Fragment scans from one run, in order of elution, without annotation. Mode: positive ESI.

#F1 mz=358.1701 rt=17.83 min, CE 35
130.9194 24; 162.9127 33; 241.0296 36; 260.0198 47; 294.2189 90; 294.9318 999; 296.1199 185; 309.2839 33; 313.0555 62; 315.2059 48; 323.2435 37; 340.2013 46; 340.8068 759; 341.7670 149

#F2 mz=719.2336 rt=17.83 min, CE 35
377.3999 948; 378.8845 999; 436.9879 933

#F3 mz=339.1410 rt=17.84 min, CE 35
130.9767 999; 162.8754 29; 176.9901 11; 209.0170 60; 277.2110 65; 292.9396 564; 295.1674 16; 303.1612 18; 320.7435 65; 322.1038 34

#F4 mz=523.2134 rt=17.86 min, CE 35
147.0099 12; 164.9272 150; 182.9709 999; 315.0198 31; 353.0524 11

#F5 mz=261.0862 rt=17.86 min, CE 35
84.9323 16; 130.9019 999

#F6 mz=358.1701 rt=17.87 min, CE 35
115.0225 33; 205.0217 16; 208.8605 42; 243.0982 19; 258.7794 321; 271.0772 19; 287.1489 18; 294.3107 363; 295.0461 978; 295.9716 129; 313.1384 85; 315.1771 31; 340.6911 999; 341.7118 108

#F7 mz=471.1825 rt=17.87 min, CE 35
217.9824 280; 245.8425 308; 313.0470 541; 329.9633 437; 454.1473 999

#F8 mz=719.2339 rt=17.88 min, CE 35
395.0046 422; 526.1488 310; 527.1301 730; 557.2597 999; 614.8046 241

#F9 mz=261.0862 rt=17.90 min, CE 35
84.9596 16; 130.9191 999

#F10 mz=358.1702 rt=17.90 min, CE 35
114.9039 54; 150.0280 12; 163.0291 13; 178.9633 31; 208.9304 85; 259.1712 80; 276.8917 23; 294.8725 999; 317.1313 13; 340.7715 682

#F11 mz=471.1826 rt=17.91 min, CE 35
263.9010 363; 266.1707 408; 341.3858 620; 342.2663 494; 368.2002 999; 451.4191 451; 453.3437 451

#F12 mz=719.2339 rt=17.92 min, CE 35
321.3409 412; 377.2235 999; 436.3283 804; 557.3629 519; 589.2643 484

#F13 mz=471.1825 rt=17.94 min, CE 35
340.3754 653; 341.0763 792; 359.1345 926; 425.2535 999

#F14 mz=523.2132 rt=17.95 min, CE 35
165.0151 162; 182.9725 999; 184.0236 123; 185.0900 30; 362.8942 19; 395.1050 88

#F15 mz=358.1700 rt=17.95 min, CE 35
114.9833 40; 162.8198 16; 208.9730 103; 226.0585 16; 258.7597 213; 292.1669 11; 294.9578 999; 341.0696 236

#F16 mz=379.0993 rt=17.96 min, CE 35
131.0346 151; 151.0806 78; 273.0974 319; 289.2025 61; 291.1459 55; 316.0737 215; 317.0571 483; 333.1266 78; 342.2158 61; 360.9695 999; 362.1863 116

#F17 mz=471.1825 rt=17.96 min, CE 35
244.8172 399; 324.3459 956; 340.8654 958; 342.2016 584; 426.3557 721; 451.5103 539; 453.2609 999

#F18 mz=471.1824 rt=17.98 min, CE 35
262.9861 805; 337.2419 169; 338.9871 999; 425.1328 133; 435.2278 187; 453.2081 275

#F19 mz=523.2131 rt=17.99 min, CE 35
165.0152 147; 165.9908 29; 183.0051 999; 184.0652 172; 185.0056 32; 395.1509 74

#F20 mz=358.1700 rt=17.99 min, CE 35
114.9067 23; 133.0229 12; 208.8432 94; 226.1846 18; 251.8331 11; 258.2590 71; 258.8812 307; 294.9415 999; 340.3382 275; 341.0478 308

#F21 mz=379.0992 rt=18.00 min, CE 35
177.1084 53; 247.0711 426; 264.7139 71; 274.0585 147; 288.9900 164; 307.1600 57; 314.0967 53; 317.0067 155; 318.8623 57; 333.0574 53; 343.0621 89; 349.7437 53; 359.8823 105; 360.9849 999

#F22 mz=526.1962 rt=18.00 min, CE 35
164.9834 108; 183.0693 999; 184.0511 407; 185.1564 23; 287.3243 14; 334.2238 32; 346.0132 25; 349.3708 16; 366.0469 27; 391.9512 68; 395.0333 40; 395.9174 76; 481.3970 19; 507.9016 21

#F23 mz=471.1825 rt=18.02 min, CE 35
337.4070 999; 338.4245 349; 339.0595 346; 453.3253 286

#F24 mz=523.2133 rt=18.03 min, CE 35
164.9698 149; 166.1827 16; 182.9726 999; 184.0780 127; 185.0877 21; 344.8771 21; 363.0123 16; 395.1308 67

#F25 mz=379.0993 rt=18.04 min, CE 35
131.0932 31; 149.0265 24; 181.0360 82; 247.0084 88; 249.2259 35; 272.0621 50; 272.9340 308; 291.3145 95; 317.0314 138; 333.1054 120; 335.0787 28; 359.8597 268; 361.0436 999; 364.2372 47

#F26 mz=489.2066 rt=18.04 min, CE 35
359.0186 999; 427.0084 792; 453.1808 724

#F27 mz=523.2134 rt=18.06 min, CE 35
164.9805 155; 166.0358 56; 182.9999 999; 184.0504 509; 315.0883 27; 392.0814 12; 394.0991 31

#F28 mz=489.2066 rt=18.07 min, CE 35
315.1960 540; 329.1364 347; 359.1880 999; 360.1087 340; 400.9810 621; 453.2540 421; 471.1737 540

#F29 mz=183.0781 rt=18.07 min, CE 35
129.0559 17; 136.9883 229; 141.9845 12; 147.0490 80; 164.9872 999

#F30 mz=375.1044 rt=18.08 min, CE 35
164.8640 65; 183.1048 639; 238.9005 41; 269.2049 41; 271.1600 60; 291.3222 41; 309.7976 102; 329.0515 285; 331.1724 176; 339.2111 111; 345.1635 50; 346.9913 55; 357.0344 999

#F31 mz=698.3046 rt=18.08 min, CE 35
535.7637 914; 679.9716 999

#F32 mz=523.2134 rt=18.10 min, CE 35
164.9535 195; 166.0101 128; 183.1004 999; 184.0131 846; 272.0504 20; 316.1957 13; 394.1028 71; 419.9230 12; 479.1890 11

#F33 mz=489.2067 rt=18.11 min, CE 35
359.1694 999

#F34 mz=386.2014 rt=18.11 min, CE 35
229.0719 293; 253.1576 568; 295.0428 999; 295.6751 477; 309.2164 501; 339.9827 415; 345.2393 323

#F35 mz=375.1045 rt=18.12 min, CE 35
137.0674 48; 183.0859 999; 188.9894 57; 211.1555 53; 231.1056 40; 241.1681 40; 245.2072 113; 269.0158 89; 284.2271 69; 312.8809 184; 338.3508 40; 339.2429 48; 356.3202 121; 357.0839 827

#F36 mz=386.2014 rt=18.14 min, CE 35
177.8811 89; 274.2883 120; 295.0910 999; 324.1277 262; 340.6762 135; 351.3997 144; 367.4228 120; 371.6668 74

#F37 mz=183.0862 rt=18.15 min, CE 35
128.9978 16; 137.0120 220; 141.9829 13; 146.9407 86; 164.9687 999

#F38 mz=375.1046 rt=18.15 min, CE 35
183.0698 878; 197.0337 48; 222.9038 48; 312.2079 40; 313.2403 111; 326.8062 41; 329.1426 56; 330.9922 48; 357.0097 999

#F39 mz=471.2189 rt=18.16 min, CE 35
259.1982 636; 340.9000 576; 364.0629 777; 425.1331 999; 462.8161 771

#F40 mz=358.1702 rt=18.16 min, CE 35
256.7231 36; 258.0321 44; 271.1721 72; 288.8903 88; 294.2238 235; 296.8224 130; 299.9463 38; 306.8204 46; 313.9496 85; 316.1885 49; 324.8927 782; 337.2237 100; 341.8012 382; 342.9429 999

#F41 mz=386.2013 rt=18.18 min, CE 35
144.9541 155; 271.0490 241; 276.9548 172; 294.8500 999; 344.8880 242

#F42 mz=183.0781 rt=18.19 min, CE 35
129.0528 14; 137.0081 225; 141.9724 12; 146.9754 81; 164.9960 999

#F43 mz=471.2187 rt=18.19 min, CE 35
352.2145 928; 374.7281 868; 384.9937 999; 424.9686 792

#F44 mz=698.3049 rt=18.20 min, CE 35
564.0450 999

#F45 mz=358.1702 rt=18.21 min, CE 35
211.1553 60; 256.2383 93; 260.2988 55; 271.1082 373; 288.8559 81; 293.1557 66; 294.2787 548; 295.2241 193; 296.0361 354; 306.7914 162; 313.9856 155; 324.9041 824; 341.6635 440; 342.8631 999

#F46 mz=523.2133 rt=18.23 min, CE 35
164.9930 143; 183.0749 999; 315.1152 21

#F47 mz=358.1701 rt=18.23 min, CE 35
114.9187 24; 192.8608 17; 209.1290 59; 258.7541 372; 270.8378 19; 290.8861 17; 295.0255 999; 296.1041 216; 312.9548 69; 315.0302 28; 340.3135 230; 340.9700 707; 342.1282 29; 349.2242 29

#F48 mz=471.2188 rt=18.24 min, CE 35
291.3428 214; 338.9872 210; 381.1371 192; 407.4340 265; 425.0124 999

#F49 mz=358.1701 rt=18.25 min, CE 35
198.1916 156; 259.2597 118; 271.1425 82; 272.0318 46; 280.0034 45; 288.8564 66; 294.2466 283; 296.0425 243; 297.1346 153; 306.9959 105; 314.1750 73; 322.9392 47; 324.9341 722; 342.8956 999

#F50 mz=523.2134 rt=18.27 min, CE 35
164.9534 160; 183.0494 999; 315.0682 26

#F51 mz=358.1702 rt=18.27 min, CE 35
133.0050 21; 208.8061 78; 227.0146 27; 235.1586 20; 241.1031 15; 258.9143 262; 259.8262 55; 276.9452 21; 284.9925 15; 294.9727 981; 296.1397 211; 313.1564 23; 340.7196 999; 341.8199 141

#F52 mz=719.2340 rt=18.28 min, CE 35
615.2146 999

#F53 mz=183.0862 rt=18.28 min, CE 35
129.0381 18; 137.0121 217; 141.9778 14; 146.9888 90; 164.9892 999

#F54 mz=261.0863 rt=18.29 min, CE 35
84.9125 11; 130.9533 999; 171.0088 13; 242.9751 11

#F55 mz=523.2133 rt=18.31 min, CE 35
165.0065 153; 182.9714 999; 315.1250 24

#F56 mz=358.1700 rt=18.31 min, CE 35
208.8592 85; 227.2424 18; 259.0900 216; 260.2379 18; 267.3005 18; 269.9987 25; 271.2431 15; 277.1445 22; 294.3469 61; 295.0047 999; 296.0773 134; 312.9921 16; 340.7723 457; 341.8777 66

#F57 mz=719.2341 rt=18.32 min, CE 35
501.1093 999; 536.9276 897

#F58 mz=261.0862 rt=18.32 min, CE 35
130.9210 999; 171.0267 15; 243.2262 15

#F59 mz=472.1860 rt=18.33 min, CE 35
368.1443 800; 382.2807 810; 408.6073 999

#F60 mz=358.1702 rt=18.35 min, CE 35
114.9055 33; 150.0072 12; 208.8205 84; 258.1652 23; 258.8930 249; 294.8503 999; 312.1062 15; 340.1852 136; 340.8408 539

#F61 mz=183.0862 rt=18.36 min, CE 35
128.9966 17; 137.0325 224; 141.9646 18; 146.9963 92; 164.9545 999

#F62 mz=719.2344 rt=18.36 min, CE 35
557.2923 999

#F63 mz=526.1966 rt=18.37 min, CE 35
165.0535 127; 165.9922 129; 183.0447 999; 184.0720 654; 363.0872 18; 364.3166 16; 366.1893 32; 392.0414 30; 395.1239 46; 396.1192 153; 427.8533 16; 446.4114 30; 461.2174 16

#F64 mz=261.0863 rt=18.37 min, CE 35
84.9071 16; 130.9178 999; 170.9829 20; 243.1467 10

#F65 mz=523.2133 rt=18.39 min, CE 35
165.0283 167; 166.0096 15; 182.9949 999; 183.9372 217; 185.0400 20; 316.1086 11; 345.1117 18; 395.1130 102

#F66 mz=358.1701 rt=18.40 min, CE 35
114.9494 22; 149.9159 14; 162.9585 14; 226.1236 30; 259.0171 179; 276.9455 11; 292.7826 14; 294.8273 999; 340.1959 77; 340.8188 659

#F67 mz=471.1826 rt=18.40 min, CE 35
359.2281 627; 425.1613 907; 453.1507 999

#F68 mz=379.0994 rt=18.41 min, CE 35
130.9808 85; 148.9750 143; 169.0502 90; 247.1913 173; 253.1424 114; 264.9205 139; 289.0129 128; 290.9724 105; 293.2507 82; 314.1342 82; 317.1126 280; 333.1600 377; 360.6620 999; 361.3499 419

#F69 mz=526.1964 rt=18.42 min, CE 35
164.9872 88; 166.0675 158; 183.0556 999; 184.0510 713; 318.1980 36; 335.9664 26; 344.9962 32; 354.9592 58; 364.0339 70; 393.7819 24; 396.0305 150

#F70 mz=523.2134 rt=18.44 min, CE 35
165.0183 188; 165.9789 14; 182.9849 999; 184.0567 143; 185.0876 16; 362.7466 19; 395.1574 89

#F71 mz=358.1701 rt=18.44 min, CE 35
114.8943 38; 150.0226 30; 178.9447 16; 208.9155 59; 276.7865 14; 294.8585 999; 340.1760 176; 340.8146 414

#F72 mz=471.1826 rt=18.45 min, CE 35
289.0442 529; 294.8136 534; 341.1343 405; 425.3488 999; 433.1717 405

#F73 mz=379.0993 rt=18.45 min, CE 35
181.1843 234; 246.9784 999; 264.8339 135; 273.1101 304; 315.2808 191; 316.7622 235; 331.1815 136; 360.3966 369; 361.1234 988

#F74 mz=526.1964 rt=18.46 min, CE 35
165.0045 232; 165.9083 76; 183.0617 999; 183.9908 718; 364.1526 68; 395.9545 382; 450.3132 40; 480.9279 25

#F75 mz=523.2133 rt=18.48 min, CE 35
165.0070 148; 166.0587 83; 182.9262 999; 184.0313 508; 314.9916 30; 316.0941 31; 354.2776 17; 361.9426 10; 364.3716 17; 393.9560 61

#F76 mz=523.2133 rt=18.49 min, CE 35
165.0489 153; 182.9732 999; 184.0943 117; 185.1043 10; 354.2820 19; 362.7846 19; 395.1592 70

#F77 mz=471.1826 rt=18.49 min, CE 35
216.7106 586; 261.1162 542; 262.7685 451; 295.2014 999

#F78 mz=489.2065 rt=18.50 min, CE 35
149.0386 498; 173.1496 448; 343.0542 396; 359.2300 999; 398.7416 599; 442.9381 398

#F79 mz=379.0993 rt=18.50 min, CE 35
182.0389 183; 247.1031 164; 249.2195 125; 294.9060 89; 305.2052 201; 317.0672 105; 331.1520 117; 332.9479 279; 337.0786 96; 355.7844 154; 361.2264 999

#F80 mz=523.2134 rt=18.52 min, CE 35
165.0024 139; 166.0796 74; 182.1116 82; 183.0147 999; 184.0479 586; 316.1167 18; 346.1453 26; 353.1511 26; 354.2216 47; 364.1031 28; 394.0389 132

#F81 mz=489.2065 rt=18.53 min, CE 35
148.8718 399; 315.2827 576; 359.0922 999; 416.2611 701; 471.2651 325

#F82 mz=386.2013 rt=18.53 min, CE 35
183.0788 776; 240.9303 452; 245.1461 744; 256.1585 420; 271.1384 354; 281.6924 517; 294.9362 999; 296.1060 322; 340.7139 386; 368.8463 486

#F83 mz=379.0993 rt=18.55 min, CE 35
191.1693 58; 200.9140 397; 219.0672 653; 250.9093 173; 273.1050 63; 290.0618 87; 290.9726 58; 337.2086 81; 345.1888 52; 363.0078 999

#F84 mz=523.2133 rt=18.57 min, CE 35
165.0896 111; 166.0016 107; 182.0324 74; 182.9980 999; 184.0762 560; 316.1857 60; 346.1490 25; 354.2509 26; 364.1235 15; 391.8572 44; 394.0143 60; 440.2368 13

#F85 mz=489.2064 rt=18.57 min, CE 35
148.8235 426; 265.0547 999; 314.1602 618; 341.8655 522

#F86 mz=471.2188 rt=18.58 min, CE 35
234.8955 530; 338.9736 999; 425.3248 470; 453.5417 292

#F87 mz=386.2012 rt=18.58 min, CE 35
115.0278 380; 254.0549 163; 289.0196 159; 296.0454 636; 313.0215 190; 314.3343 206; 339.8348 999; 368.2276 490

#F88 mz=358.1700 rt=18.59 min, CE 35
180.1731 46; 198.1056 49; 259.8281 144; 288.9571 130; 294.2232 549; 296.1692 207; 297.1657 90; 300.1019 87; 306.8965 187; 314.0155 95; 324.8882 999; 341.0363 63; 342.1288 760; 342.9818 961

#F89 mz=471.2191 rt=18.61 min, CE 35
176.9972 756; 262.7598 810; 319.0124 632; 341.0162 811; 408.8883 618; 423.3994 936; 441.2230 810; 452.3165 999

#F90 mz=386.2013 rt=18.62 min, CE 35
115.0396 265; 178.1599 204; 258.9967 266; 295.0988 999; 314.8423 573; 367.6919 286

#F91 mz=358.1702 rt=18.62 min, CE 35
197.9519 72; 271.1118 58; 276.9072 53; 288.7253 63; 294.1411 186; 294.9261 85; 295.9276 145; 297.0819 37; 307.2050 29; 313.9504 27; 316.1937 38; 324.7644 908; 341.2933 135; 342.7962 999

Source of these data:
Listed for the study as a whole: Petroselinum crispum, blank sample
MS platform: LTQ-FT (Thermo Fisher Scientific)
This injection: tissue: root; organism: Petroselinum crispum; treatment: cultivation shelf grown, 15N labeled; cultivar: Paramount
Data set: LC-MS analysis of parsley
